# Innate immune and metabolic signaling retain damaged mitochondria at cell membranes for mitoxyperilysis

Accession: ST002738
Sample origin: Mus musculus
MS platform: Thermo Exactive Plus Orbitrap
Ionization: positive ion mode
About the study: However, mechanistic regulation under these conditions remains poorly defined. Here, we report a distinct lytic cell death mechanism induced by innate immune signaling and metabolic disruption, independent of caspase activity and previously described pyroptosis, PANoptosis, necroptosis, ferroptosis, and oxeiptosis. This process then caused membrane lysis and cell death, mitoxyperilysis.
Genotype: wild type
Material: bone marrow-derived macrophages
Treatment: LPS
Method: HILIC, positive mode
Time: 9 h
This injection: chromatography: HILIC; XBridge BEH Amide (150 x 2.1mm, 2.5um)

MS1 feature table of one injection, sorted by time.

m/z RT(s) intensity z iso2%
306.1139 1215 4.3e5 - -
280.9534 1215 4.0e5 - -
362.9559 1215 3.5e5 - -
262.1503 1218 2.0e6 1 -
284.1321 1218 5.1e5 - -
303.1766 1218 3.4e5 - -
460.2506 1218 2.9e5 - -
262.1131 1218 2.6e5 - -
240.1313 1220 3.9e5 - -
210.9928 1220 3.2e5 - -
153.0634 1220 2.3e5 - -
173.9847 1223 2.4e6 1 7
153.9788 1223 6.6e5 - -
215.0110 1223 4.2e5 - -
111.9843 1223 3.8e5 - -
298.0129 1223 3.6e5 - -
114.9474 1223 2.8e5 - -
132.9581 1223 2.7e5 - -
319.9947 1223 2.7e5 - -
195.0052 1223 2.6e5 - -
146.9816 1225 1.2e6 - -
102.0913 1225 6.4e5 - -
572.6757 1227 1.6e6 3 -
532.1867 1227 1.2e6 1 -
298.1365 1227 1.1e6 1 -
232.1399 1227 8.2e5 1 -
178.0586 1227 8.0e5 - -
858.5082 1227 7.2e5 2 -
554.1677 1227 5.1e5 - -
180.9783 1227 4.6e5 - -
389.1203 1227 4.2e5 - -
262.9808 1227 3.8e5 - -
268.1373 1227 2.7e5 - -
222.0288 1227 2.5e5 - -
359.1234 1227 2.4e5 - -
708.2532 1230 3.0e6 1 7
204.0864 1230 9.0e5 - -
138.0549 1230 8.5e5 - -
158.0124 1230 8.2e5 - -
272.0168 1230 7.4e5 - -
222.0968 1230 5.4e5 - -
205.1181 1230 3.6e5 - -
384.1490 1230 3.5e5 - -
260.1711 1230 3.4e5 - -
350.6713 1230 3.4e5 - -
274.0123 1230 3.1e5 - -
261.0872 1230 2.3e5 - -
140.0018 1232 2.4e6 1 -
98.9753 1232 9.6e5 - -
181.0283 1232 5.8e5 - -
546.2026 1232 5.0e5 - -
598.2444 1232 5.0e5 - -
690.2423 1232 2.8e5 1 -
658.3393 1235 2.2e6 3 -
289.1611 1235 1.9e6 1 -
274.0914 1235 4.6e5 - -
223.0743 1235 4.2e5 - -
247.1525 1235 3.8e5 - -
98.9839 1235 2.8e5 - -
429.2211 1235 2.4e5 - -
292.1018 1235 2.3e5 - -
367.1382 1237 1.8e6 1 -
120.1018 1237 1.2e6 1 -
241.0306 1237 5.1e5 - -
185.0703 1237 4.4e5 - -
124.9997 1239 5.2e5 - -
86.0963 1239 2.3e5 - -
272.1710 1242 1.7e6 1 -
142.0263 1242 1.4e6 - -
657.2331 1242 1.3e6 1 9
142.1226 1242 9.0e5 - -
242.1259 1242 5.3e5 - -
148.0603 1242 5.1e5 - -
424.1915 1242 5.1e5 - -
262.0499 1242 5.1e5 - -
348.0693 1242 4.5e5 - -
287.0630 1242 4.3e5 - -
438.2071 1242 2.6e5 - -
372.2230 1242 2.3e5 - -
704.7244 1244 3.6e5 2 -
375.2227 1247 2.2e6 1 -
308.0901 1247 1.0e6 1 -
290.1450 1247 9.3e5 1 -
130.0498 1247 5.7e5 - -
428.0356 1247 4.0e5 - -
188.1153 1247 3.8e5 - -
124.0868 1247 3.4e5 - -
110.0712 1249 1.9e6 1 -
345.0770 1249 1.0e6 1 -
170.0922 1249 7.4e5 1 -
84.0807 1249 5.1e5 - -
147.0763 1249 4.4e5 - -
444.0306 1249 3.5e5 - -
132.0766 1249 3.5e5 - -
271.0740 1249 2.2e5 - -
240.1313 1251 1.7e6 1 -
484.2757 1251 1.2e6 1 -
130.0862 1251 1.2e6 1 -
784.2815 1251 1.0e6 2 -
129.1021 1251 9.9e5 1 -
